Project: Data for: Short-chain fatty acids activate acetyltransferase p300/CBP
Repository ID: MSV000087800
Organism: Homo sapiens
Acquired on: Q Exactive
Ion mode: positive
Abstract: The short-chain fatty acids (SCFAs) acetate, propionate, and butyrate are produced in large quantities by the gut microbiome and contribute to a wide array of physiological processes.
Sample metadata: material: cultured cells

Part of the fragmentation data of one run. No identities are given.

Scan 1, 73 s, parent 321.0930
#m/z  相対強度
62.983  1.00
133.024  0.04
219.025  0.04
229.009  0.18
233.041  0.67
247.056  0.07

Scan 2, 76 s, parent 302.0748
#m/z  相対強度
86.097  0.11
160.998  1.00
220.072  0.78
221.076  0.07
300.114  0.26

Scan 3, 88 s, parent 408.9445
#m/z  相対強度
132.996  1.00
187.976  0.16
275.948  0.53
298.938  0.23

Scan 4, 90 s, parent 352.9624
#m/z  相対強度
104.993  0.05
154.157  0.04
187.033  0.49
187.976  1.00
193.145  0.04
219.006  0.36
250.742  0.04
272.842  0.04

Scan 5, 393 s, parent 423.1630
#m/z  相対強度
145.077  1.00
146.080  0.10
279.094  0.22

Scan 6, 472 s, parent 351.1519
#m/z  相対強度
333.141  1.00
334.145  0.21
351.152  0.82

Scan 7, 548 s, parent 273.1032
#m/z  相対強度
255.092  0.01
273.103  1.00

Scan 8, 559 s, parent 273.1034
#m/z  相対強度
272.095  0.01
272.119  0.25
273.103  1.00
273.135  0.01

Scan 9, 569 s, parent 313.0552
#m/z  相対強度
219.058  0.03
253.019  0.10
254.022  0.01
255.016  0.02
273.103  0.02
287.107  0.01
287.130  0.01
297.114  0.05
313.055  1.00

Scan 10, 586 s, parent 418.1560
#m/z  相対強度
272.119  0.05
287.130  0.08
400.146  1.00
401.149  0.27
416.188  0.15

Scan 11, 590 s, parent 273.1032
#m/z  相対強度
272.119  0.32
273.073  0.01
273.103  1.00

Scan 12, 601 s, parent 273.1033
#m/z  相対強度
128.051  0.01
273.103  1.00

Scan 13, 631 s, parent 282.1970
#m/z  相対強度
116.050  0.01
143.061  0.01
220.062  0.01
221.064  0.01
280.098  0.01
282.197  1.00

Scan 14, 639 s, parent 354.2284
#m/z  相対強度
57.071  0.05
85.029  1.00
86.033  0.05
175.113  0.14
203.108  0.08
221.118  0.90
222.122  0.09
277.181  0.04

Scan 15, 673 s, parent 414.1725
#m/z  相対強度
270.103  1.00
271.111  0.65
272.115  0.12
287.130  0.07
414.173  0.17
